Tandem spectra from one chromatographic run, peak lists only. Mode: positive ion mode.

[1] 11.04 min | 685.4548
226.9521, 1000
158.9619, 721
362.9191, 443
294.9391, 325
620.3100, 309
184.8870, 304
326.1888, 299
367.1844, 294
272.1205, 273
289.1365, 268
357.1960, 268
599.6743, 263
620.4240, 263
347.7868, 258
266.1712, 253
281.0443, 247
202.9336, 232
430.9036, 232
492.7841, 232
536.5739, 232
252.8721, 227
460.7504, 227

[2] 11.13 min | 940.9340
522.5952, 1000
523.6011, 483
226.9510, 420
634.8718, 229
430.9147, 217
362.9243, 156
498.9046, 150
702.8690, 146
937.5565, 136
466.5318, 126
421.0695, 110
328.8939, 107
938.5887, 107
618.4327, 105
838.8824, 105
861.9948, 103
560.2383, 101
602.9151, 101
167.1064, 99
431.9084, 99
846.7930, 99
886.2268, 99

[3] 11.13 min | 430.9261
226.9507, 1000
158.9622, 383
227.9552, 121
362.9230, 86
159.9673, 68
429.3738, 68
320.8660, 59
158.9895, 47
428.7169, 47

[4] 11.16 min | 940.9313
522.5950, 1000
226.9507, 533
523.6030, 476
430.9095, 135
634.8648, 127
635.6308, 100
770.8526, 100
432.9273, 91
281.1816, 89
362.9290, 88
409.1483, 88
520.2462, 88
548.2701, 88
549.2679, 88
524.6097, 86
819.3184, 86
437.2076, 81
523.5474, 80
549.8279, 80
636.2856, 80
937.5947, 80
498.9092, 78

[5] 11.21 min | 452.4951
228.2325, 1000
386.9929, 690
200.2472, 666
226.9469, 666
200.2049, 619
200.8701, 595
262.0291, 583
256.2586, 547
228.9751, 523
284.2950, 523
450.7336, 523
257.2601, 488
201.2003, 476
450.2563, 476
450.1929, 464
258.2794, 452
414.2704, 452
450.1253, 440

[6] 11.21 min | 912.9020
494.5678, 1000
226.9485, 434
495.5719, 325
371.1635, 220
158.9668, 218
352.8924, 169
441.2510, 147
702.8687, 126
554.9660, 122
833.3787, 115
421.1165, 113
777.8042, 109
782.6855, 109
910.8173, 109
264.1307, 107
362.9226, 107
252.8766, 105
464.5158, 105
494.3122, 105
439.3674, 103
475.2066, 103
485.8260, 103

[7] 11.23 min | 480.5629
441.2998, 1000
442.2992, 351
226.9499, 290
279.2394, 155
228.2633, 149
215.0670, 135
242.2756, 132
254.2832, 124
229.2366, 121
302.8645, 118
322.0472, 118
256.2643, 115
439.2787, 112
148.9298, 109
273.9926, 109
339.9374, 103
441.1663, 103
227.9576, 101
478.4289, 92

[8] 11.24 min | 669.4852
226.9503, 1000
362.9312, 297
312.2898, 199
311.2976, 182
498.8976, 169
294.9352, 165
666.7098, 147
667.7226, 143
430.9154, 137
272.2000, 132
650.4468, 122
271.2289, 113
363.9478, 111
225.9128, 107
666.5042, 107
464.8321, 105
402.2651, 103
406.9011, 103
469.9224, 103
553.4043, 103
637.4664, 103
463.1814, 98

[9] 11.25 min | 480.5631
441.2956, 1000
442.3048, 592
478.5271, 278
253.2713, 238
240.2687, 229
227.2516, 220
371.1542, 215
242.2780, 193
256.2616, 193
478.3597, 193
415.2820, 188
439.1527, 188
477.4935, 188
270.3183, 184
271.3111, 175
284.9116, 166
443.3043, 157

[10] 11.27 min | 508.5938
226.9469, 1000
256.2965, 916
506.5603, 535
284.2928, 529
441.2983, 523
256.2609, 516
371.1630, 419
255.2930, 393
232.1261, 387
114.1229, 368
258.7904, 368
158.9645, 355
464.5148, 348
257.2609, 335
270.3105, 335
272.9421, 335
270.2753, 329
238.9101, 316
244.9406, 316
482.3249, 316
451.3234, 310
262.8889, 297

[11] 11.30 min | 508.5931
441.4053, 1000
506.6910, 582
442.3960, 481
158.9991, 295
499.9658, 241
352.7453, 228
418.9859, 211
492.6928, 207
482.4560, 202
203.0430, 194
419.4220, 194
443.2618, 194
505.6530, 194
349.9767, 186
485.8768, 186
501.7923, 186
371.2603, 181
370.3020, 177
465.2239, 173
506.4271, 173
341.0374, 169
506.1449, 169

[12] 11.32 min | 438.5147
436.5062, 1000
436.3524, 898
296.3700, 813
371.2695, 813
436.9430, 763
252.7661, 729
301.2848, 695
195.1671, 678
326.9554, 678
426.8286, 678
435.4584, 678
232.9446, 644
321.9445, 627
380.4522, 627
144.0340, 610

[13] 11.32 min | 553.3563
497.3998, 1000
498.4033, 467
499.4053, 120
441.3253, 105
538.4378, 78
227.0060, 66
550.7659, 59
159.0007, 57
256.3230, 47
486.7454, 42

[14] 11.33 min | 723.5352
685.6004, 1000
686.6021, 479
227.0063, 192
467.3888, 187
703.6155, 171
721.6427, 165
448.0053, 156
719.6881, 153
687.5888, 131
442.3723, 121
719.9838, 121
327.3190, 119
441.3701, 114
159.0107, 112
592.9542, 110
320.9471, 105
468.3780, 101
174.9873, 99
363.0124, 98
364.0272, 94
302.9446, 92
592.9953, 91

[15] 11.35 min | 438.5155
215.2675, 1000
185.8867, 899
419.2409, 870
242.2869, 841
315.1467, 812
400.0947, 782
400.2021, 696
284.2830, 652
420.3624, 609
324.3179, 594
267.0514, 551
186.2179, 522
224.1979, 522
369.2003, 507
367.0509, 464

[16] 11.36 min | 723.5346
685.4307, 1000
226.9492, 324
467.2938, 263
467.2657, 261
686.4366, 246
721.4661, 169
441.2547, 151
442.2623, 137
721.5521, 128
468.2766, 119
686.9370, 104
320.8690, 103
305.1769, 99
327.2202, 99
373.0461, 99
645.4131, 97
405.9443, 95
445.2875, 94
442.3063, 88
187.0323, 85
430.9122, 85
681.5796, 85

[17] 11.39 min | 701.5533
430.9114, 1000
226.9499, 502
362.9246, 304
419.2749, 304
498.8995, 251
158.9623, 239
163.0364, 215
445.2916, 182
566.8887, 140
446.3062, 135
698.4821, 131
653.4331, 105
109.0996, 92
141.0552, 89
634.8796, 89
420.2847, 88
617.5071, 84
647.2610, 82
366.9135, 75
436.9735, 75
446.4019, 74
570.3823, 74

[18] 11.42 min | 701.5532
226.9484, 1000
430.9126, 936
445.2904, 551
419.2754, 285
446.2882, 272
566.8854, 272
158.9622, 268
362.9250, 252
141.0523, 171
398.2967, 169
498.8939, 154
294.9296, 129
420.2749, 125
698.4944, 120
107.0077, 110
228.9549, 109
302.2158, 101
446.8892, 99
296.9004, 97
396.8447, 97
437.2972, 97
431.9168, 96

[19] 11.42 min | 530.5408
226.9492, 1000
158.9622, 353
326.8786, 168
472.4738, 157
295.1198, 151
496.4395, 146
463.1794, 140
185.8921, 137
184.8894, 134
243.9441, 134
330.2627, 129
466.2090, 126
392.9646, 123
473.4780, 120
528.1368, 120
362.9359, 106
521.9481, 106
430.9068, 98
528.5481, 81

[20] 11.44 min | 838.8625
226.9501, 1000
566.8871, 317
158.9609, 281
430.9137, 249
702.8606, 191
498.8996, 147
770.8773, 108
362.9276, 105
634.8771, 91
432.9189, 82
299.0557, 74
268.8443, 70
635.8760, 66
774.7515, 66
294.9396, 64
568.9535, 64
388.8541, 63
712.9247, 63
249.1453, 61
363.9362, 61
805.9958, 59
242.9220, 58

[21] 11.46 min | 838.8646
226.9514, 1000
702.8677, 495
430.9116, 404
362.9247, 373
566.8834, 293
634.8801, 122
770.8508, 109
159.9701, 107
158.9635, 104
294.9478, 102
500.9084, 96
534.0561, 96
568.9016, 95
228.9564, 93
173.1005, 91
217.1414, 89
146.9085, 85
517.2952, 85
698.5380, 85
836.5165, 85
371.1855, 82
447.2235, 82

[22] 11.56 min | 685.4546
617.5084, 1000
362.9257, 559
430.9083, 410
606.3859, 405
330.2457, 399
621.4803, 393
401.2354, 363
447.9200, 351
683.4149, 351
398.2906, 339
352.8313, 327
619.3991, 327
297.8178, 309
510.8146, 297
683.5412, 297
137.1069, 292
424.3141, 280
681.4103, 280
267.0425, 274
291.1915, 274
279.1493, 268
570.8730, 268

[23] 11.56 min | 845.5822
517.2615, 1000
603.2938, 830
518.2610, 411
604.2965, 318
226.9512, 315
605.2925, 152
447.2270, 138
827.5596, 136
489.2581, 129
535.2786, 112
461.2331, 110
813.5312, 110
604.3466, 109
843.4901, 102
842.7041, 96
723.5109, 95
606.3026, 90
828.5562, 90
200.9522, 87
830.5482, 87
216.9184, 85
264.1200, 81

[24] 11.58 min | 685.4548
226.9505, 1000
158.9613, 500
503.6645, 425
617.5240, 419
267.9734, 399
683.4847, 392
367.1199, 385
174.9408, 372
320.8619, 372
392.1967, 344
294.9360, 338
347.7611, 331
429.0717, 324
468.9255, 311
621.4761, 311
242.9233, 304
458.2592, 304
545.8350, 304
295.9520, 297
494.5580, 297
683.6386, 297
270.9593, 291

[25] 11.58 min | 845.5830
603.2908, 1000
517.2607, 777
604.2964, 489
602.2794, 259
447.2177, 211
605.3083, 194
518.2682, 189
430.9142, 170
490.2753, 140
362.9225, 136
606.2966, 134
463.2343, 125
461.2281, 123
474.2375, 119
491.2723, 113
779.0671, 106
780.8569, 106
438.4899, 104
294.9428, 102
813.5278, 102
234.1624, 100
520.2457, 89

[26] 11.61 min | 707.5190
705.4905, 1000
226.9500, 204
631.4128, 173
193.0434, 150
687.4792, 113
277.1357, 96
419.2701, 94
547.3530, 80
306.1695, 79
236.0568, 76
347.2479, 76
132.9894, 69
370.1835, 66
433.3521, 62
353.1851, 60
652.8264, 59
705.5776, 59
200.9589, 58
348.2686, 58
671.4820, 58
163.0350, 57
405.2185, 57

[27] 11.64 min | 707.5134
705.4850, 1000
631.4177, 341
193.0487, 260
277.1350, 173
430.9246, 133
463.2692, 127
431.9163, 126
632.4197, 126
703.5358, 126
688.4842, 124
278.1383, 118
704.5386, 112
419.2721, 109
375.1770, 108
226.9510, 100
291.1938, 97
459.2681, 97
543.3575, 91
163.0336, 88
393.1894, 85
464.2659, 85
437.1600, 80

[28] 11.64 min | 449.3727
158.9633, 1000
242.9262, 523
107.9652, 438
447.2874, 431
347.2517, 415
284.3030, 400
207.1054, 377
226.9512, 377
417.2341, 354
180.9940, 346
103.9497, 338
227.9626, 331
314.9452, 315
381.3063, 315
352.8113, 308
405.9362, 292
243.9311, 277
430.9070, 277

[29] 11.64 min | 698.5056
226.9490, 1000
430.9099, 658
566.8899, 644
498.8941, 271
419.2723, 264
158.9630, 258
445.2930, 237
294.9369, 209
362.9200, 200
446.2866, 188
311.2949, 149
696.6304, 147
356.0751, 145
634.8812, 143
339.3196, 140
305.2509, 126
632.9888, 126
229.1240, 120
561.4467, 115
651.7236, 115
615.5490, 113
530.9077, 108

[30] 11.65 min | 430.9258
226.9497, 1000
158.9612, 280
362.9194, 100
227.9564, 100
362.2392, 53
295.9688, 50
320.8662, 49
163.1167, 46
90.9747, 44
312.2952, 44
252.8753, 43
228.9540, 42

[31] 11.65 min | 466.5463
226.9425, 1000
464.5128, 988
464.2046, 631
210.8144, 607
353.8596, 559
302.1679, 548
464.4705, 548
227.9570, 512
330.0138, 512
352.7971, 512
449.4940, 512
273.0110, 488
426.2394, 488
242.2781, 476
352.8345, 428
463.5058, 428

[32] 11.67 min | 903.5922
226.9487, 1000
362.9256, 267
770.8445, 216
901.5763, 189
634.8735, 146
294.9375, 145
158.9631, 142
498.9091, 133
901.7906, 131
901.7012, 114
592.2576, 113
838.8351, 109
702.8618, 106
624.2882, 101
228.9506, 91
899.5879, 88
838.2828, 87
900.5858, 86
623.2906, 84
591.2390, 79
401.2228, 78
292.9633, 76

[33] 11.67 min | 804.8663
226.9511, 1000
430.9180, 243
227.9590, 210
158.9595, 164
146.1141, 149
566.8882, 141
498.9027, 134
634.8723, 128
431.9497, 126
362.9240, 120
767.8351, 120
366.2468, 115
608.8724, 107
636.8838, 105
522.6177, 103
566.9366, 103
798.5698, 103
802.5937, 103
167.0678, 101
344.9641, 101
590.4542, 101
668.3330, 101

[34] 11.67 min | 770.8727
226.9505, 1000
430.9144, 605
498.9018, 473
566.8867, 323
634.8638, 308
158.9612, 306
362.9273, 284
567.8918, 121
635.8774, 98
431.9108, 97
655.8111, 88
326.3397, 81
123.0886, 76
227.9556, 74
499.9096, 73
344.2286, 72
360.9484, 72
704.9261, 70
263.1273, 68
705.5421, 66
453.8379, 64
156.9556, 62

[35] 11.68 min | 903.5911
226.9496, 1000
362.9202, 320
770.8492, 269
901.5527, 265
624.2866, 195
634.8707, 187
498.8974, 175
566.8797, 164
516.2394, 160
420.8853, 158
431.9081, 155
622.3116, 149
661.2939, 149
158.9603, 146
900.5847, 146
575.2637, 131
886.2734, 124
228.9557, 122
597.3512, 118
531.3533, 116
838.8337, 116
564.2594, 113

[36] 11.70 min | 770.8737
226.9503, 1000
498.9002, 978
430.9127, 494
566.8892, 455
362.9238, 368
634.8797, 283
158.9613, 185
702.8678, 152
437.1893, 132
573.8247, 113
363.9326, 100
431.9088, 100
500.9085, 95
494.5533, 92
766.5069, 92
364.9302, 85
362.7738, 83
432.9433, 83
567.8910, 80
268.9647, 77
434.8903, 77
441.2950, 74

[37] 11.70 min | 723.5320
685.4340, 1000
686.4388, 356
226.9476, 299
467.2793, 128
158.9658, 112
477.3110, 109
510.8096, 106
303.2208, 100
721.4657, 92
113.0579, 88
327.1493, 88
598.3431, 88
241.1487, 86
584.4293, 86
352.8870, 83
719.5263, 78
583.3369, 74
188.0508, 73
229.0809, 71
242.9230, 71
252.8706, 71
442.2823, 71

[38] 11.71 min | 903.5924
226.9504, 1000
362.9258, 438
498.8987, 299
158.9626, 168
634.8741, 168
294.9340, 164
901.5833, 164
623.2929, 139
702.8602, 139
661.2910, 130
563.2629, 129
771.8911, 125
227.9512, 118
770.8586, 118
900.6838, 112
771.8476, 105
566.8816, 100
566.2405, 91
662.3113, 86
221.1926, 83
445.8852, 83
605.1655, 80

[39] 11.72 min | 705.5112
431.0181, 1000
227.0034, 970
603.5294, 699
701.6967, 558
363.0117, 537
702.7045, 478
604.5310, 388
159.0005, 383
499.0224, 362
432.0205, 264
575.4914, 262
567.0257, 226
419.3736, 176
494.6807, 164
271.0445, 144
576.5037, 141
605.5364, 134
228.0070, 127
688.6675, 127
688.6368, 123
447.4189, 118
409.9674, 116

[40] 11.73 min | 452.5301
227.0063, 1000
159.0128, 725
189.0263, 688
187.0853, 650
170.0130, 600
419.4245, 550
259.1026, 538
450.9712, 525
383.3143, 450
450.4556, 450
210.1635, 438
448.1771, 438
450.5444, 438

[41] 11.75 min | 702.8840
431.1228, 1000
227.0604, 870
702.8782, 420
363.1016, 355
499.1363, 330
159.0407, 250
567.1652, 248
228.0592, 246
603.6754, 241
201.0512, 102
604.6836, 94
293.2895, 93
570.6686, 87
229.0699, 86
519.7438, 79
633.8985, 79
107.0660, 77
544.6157, 77
159.1922, 76
91.0188, 72
347.3295, 72
419.4764, 70

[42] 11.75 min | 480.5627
441.5115, 1000
205.2108, 403
233.2226, 357
227.0573, 351
464.7559, 318
415.1667, 299
471.9164, 299
277.0662, 292
368.4317, 286
395.8289, 279
123.1594, 260
478.7656, 260
371.3340, 253
217.0262, 247
478.7351, 247
234.1539, 240
312.0703, 227
375.2149, 227

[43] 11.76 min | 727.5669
685.7651, 1000
686.7675, 475
687.7710, 207
227.0615, 133
363.0933, 114
593.1027, 96
321.0244, 93
441.4684, 62
185.0092, 58
455.0558, 56
661.1140, 56
252.9957, 51
263.3230, 50
295.0685, 50
352.9682, 49
688.8328, 49
286.1430, 46
441.5255, 45
443.4896, 45
454.5464, 45
470.1405, 45
471.5402, 45

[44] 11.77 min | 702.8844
227.0603, 1000
431.1249, 518
159.0389, 367
363.1062, 356
702.8831, 295
499.1431, 277
567.1624, 166
347.3137, 134
575.6284, 106
307.2990, 98
295.0798, 96
491.5262, 87
635.1881, 81
569.6411, 76
406.4558, 66
243.0410, 62
445.5078, 62
677.1014, 62
699.8394, 61
201.0486, 57
397.1097, 57
700.9248, 57

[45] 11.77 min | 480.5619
441.5168, 1000
478.8010, 819
133.0521, 792
295.0825, 750
252.9950, 681
478.7337, 681
243.1341, 667
243.0508, 639
300.3001, 597
173.1947, 569
177.1258, 569
477.7120, 569
346.3312, 542
227.0558, 500
273.1174, 500
478.3045, 500

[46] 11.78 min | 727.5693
685.7690, 1000
686.7689, 541
687.7756, 300
159.0391, 196
227.0597, 190
724.8693, 127
689.7849, 121
478.0563, 101
688.7844, 89
301.2807, 80
244.7915, 79
135.0690, 78
229.1907, 76
172.2005, 75
321.0229, 75
594.1208, 69
153.1938, 67
252.9927, 64
591.4527, 64
723.9061, 64
446.4970, 63
550.2295, 63

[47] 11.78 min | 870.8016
227.0599, 1000
567.1599, 290
363.1034, 195
703.1941, 168
499.1443, 148
431.1161, 130
868.9922, 128
439.4452, 126
635.1860, 126
868.0019, 114
511.0396, 110
803.1445, 110
618.7184, 103
160.0425, 101
486.4416, 101
458.0723, 99
535.6729, 99
595.5461, 99
262.9939, 97
494.8105, 97
739.9401, 97
331.4053, 95

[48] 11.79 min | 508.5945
441.5092, 1000
506.7951, 732
305.9744, 527
506.6792, 527
371.3557, 509
275.2107, 500
329.1045, 464
203.2026, 455
443.5280, 455
490.0402, 420
472.0252, 384
472.3323, 384
475.0447, 384
506.7791, 384
227.0603, 375
499.1386, 375
505.6714, 357
135.0668, 348
201.1870, 330
491.7781, 321
431.1119, 286

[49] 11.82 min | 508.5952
441.4076, 1000
227.0042, 773
221.1865, 760
437.6590, 760
280.1125, 734
311.2375, 720
371.2407, 680
438.3297, 640
439.2599, 640
505.9473, 640
159.0007, 613
303.2461, 600
413.3773, 600
453.9066, 600
242.9760, 573
374.8701, 573
467.2779, 520
158.2010, 507
487.9275, 507
308.9618, 493
373.2647, 493
442.4028, 493

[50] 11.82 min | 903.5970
227.0047, 1000
635.0306, 373
363.0164, 332
159.0043, 330
431.0178, 298
623.4382, 233
703.0346, 227
901.8187, 196
499.0198, 194
771.0411, 192
567.0267, 154
295.0100, 146
352.8869, 146
901.9163, 144
839.0477, 132
364.0211, 119
836.0394, 119
530.3551, 117
624.4451, 117
547.4012, 113
560.3732, 113
622.4350, 111

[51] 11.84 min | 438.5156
371.1650, 1000
284.2929, 922
243.2958, 812
302.9855, 781
242.2754, 719
396.9651, 703
320.8587, 688
186.8901, 656
270.3149, 656
436.4130, 656
214.2475, 641

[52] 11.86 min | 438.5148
371.1655, 1000
338.3495, 656
161.0187, 624
235.1317, 613
370.1003, 591
186.8925, 580
371.8369, 570
436.4081, 559
365.9308, 527
436.2543, 527
243.2798, 516
301.1766, 516
214.2471, 473
384.3721, 473
436.2252, 473
335.2228, 451
432.5208, 451
242.2812, 409
222.0785, 398
274.0414, 398
372.1593, 398
395.1542, 387

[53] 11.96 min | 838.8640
227.0594, 1000
567.1630, 589
703.1990, 434
431.1185, 347
159.0392, 314
635.1812, 179
499.1419, 168
363.1002, 150
771.2158, 142
568.1665, 139
569.1586, 98
636.1788, 88
773.9501, 83
663.7489, 78
758.3939, 75
263.0125, 74
295.0741, 74
427.0295, 74
705.2410, 74
301.3594, 72
364.1002, 72
632.9105, 70

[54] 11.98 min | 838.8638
227.0035, 1000
567.0245, 356
703.0273, 201
158.9994, 195
635.0326, 158
363.0101, 154
431.0148, 152
499.0208, 123
295.0094, 111
771.0357, 110
636.0269, 71
522.7194, 52
192.8208, 51
494.6761, 48
303.0958, 45
365.1279, 43
568.0315, 42
835.6792, 42
481.6929, 41
569.0452, 41
585.5851, 41

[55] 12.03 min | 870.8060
226.9500, 1000
362.9253, 257
867.5649, 171
158.9608, 169
498.8960, 156
566.8909, 156
430.9165, 139
594.2572, 108
488.8747, 105
702.5511, 97
472.7648, 95
838.8320, 95
524.8226, 94
593.2823, 92
352.8272, 88
615.4174, 88
162.9897, 84
465.2089, 84
569.8763, 84
682.1685, 84
692.8461, 84
294.9314, 83

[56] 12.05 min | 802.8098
226.9481, 1000
430.9142, 269
158.9632, 214
498.8941, 192
362.9280, 177
566.8986, 121
634.8773, 113
383.9558, 95
233.1589, 94
197.0181, 89
447.7460, 86
160.9662, 84
408.7463, 81
799.5964, 77
624.7616, 76
519.2668, 73
90.9731, 71
325.2127, 71
216.9159, 66
594.8023, 66
647.7647, 66
460.2692, 65

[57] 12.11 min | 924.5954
650.6435, 1000
649.6366, 260
227.0594, 255
159.0422, 245
651.6489, 245
605.5691, 192
884.0038, 158
857.9958, 145
549.0699, 117
921.9904, 117
645.5748, 112
856.2476, 104
363.1004, 99
646.5873, 99
800.2780, 96
499.1365, 94
922.4596, 89
573.5114, 86
577.5559, 86
431.1172, 85
862.9152, 85
353.0683, 83

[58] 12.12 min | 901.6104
623.4356, 1000
624.4413, 845
227.0061, 767
622.4282, 584
431.0173, 422
363.0114, 379
567.0254, 328
499.0189, 317
158.9969, 250
605.4172, 215
509.6944, 213
561.3843, 205
635.0273, 198
771.0267, 183
577.4177, 178
563.3974, 171
560.3729, 150
703.0302, 150
545.3862, 132
591.4048, 122
561.4403, 113
716.9243, 106

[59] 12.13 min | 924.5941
650.4895, 1000
651.4921, 390
649.4800, 307
227.0042, 259
577.4199, 250
605.4206, 217
578.4258, 140
856.7886, 131
529.3865, 105
606.4268, 87
645.4325, 85
922.2388, 83
604.4168, 80
618.4587, 76
363.0137, 65
158.9992, 64
563.4183, 59
824.7811, 52
431.0147, 50
539.3747, 49
566.1130, 46
613.3958, 43

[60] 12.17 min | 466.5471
227.0067, 1000
90.9969, 402
328.9454, 386
431.0174, 378
400.2928, 370
463.5549, 331
235.1861, 307
275.2267, 299
158.9984, 291
291.1875, 291
295.0078, 291
301.2874, 283
369.2874, 283
413.0942, 283

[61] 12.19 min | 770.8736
227.0050, 1000
431.0196, 717
499.0224, 614
159.0006, 285
567.0298, 282
635.0277, 242
703.0370, 213
363.0174, 210
228.0091, 141
637.0198, 119
432.0252, 101
501.0225, 100
500.0276, 93
768.7650, 89
220.7620, 79
494.6877, 78
365.0127, 75
568.0298, 75
243.9149, 67
738.6491, 62
606.9766, 61
523.5668, 60

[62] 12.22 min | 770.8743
227.0065, 1000
499.0256, 547
431.0190, 477
567.0283, 245
635.0308, 202
159.0021, 168
363.0122, 151
703.0347, 82
568.0319, 68
500.0292, 64
501.0414, 64
161.0100, 55
251.1622, 54
420.9840, 53
185.1145, 51
229.0174, 47
341.2888, 45
157.0247, 44
559.0010, 43
159.0266, 43
228.0143, 43
491.0922, 43

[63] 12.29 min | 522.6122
520.7050, 1000
519.6926, 325
252.9373, 305
184.9314, 205
159.0010, 181
481.4220, 178
320.9489, 174
489.4215, 164
328.9344, 161
385.3624, 161
227.0007, 158
336.1639, 151
388.9448, 144
493.6848, 144
518.8609, 144
259.9840, 138
231.1394, 134
319.0620, 134
505.5735, 128
516.5490, 128
519.7526, 128

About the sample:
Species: Cyanobacteria
Mass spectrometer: maXis
Preparation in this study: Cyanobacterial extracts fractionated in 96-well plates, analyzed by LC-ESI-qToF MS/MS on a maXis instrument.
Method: LC-ESI-qToF MS/MS, maXis
Study: Cyanobacteria
Accession: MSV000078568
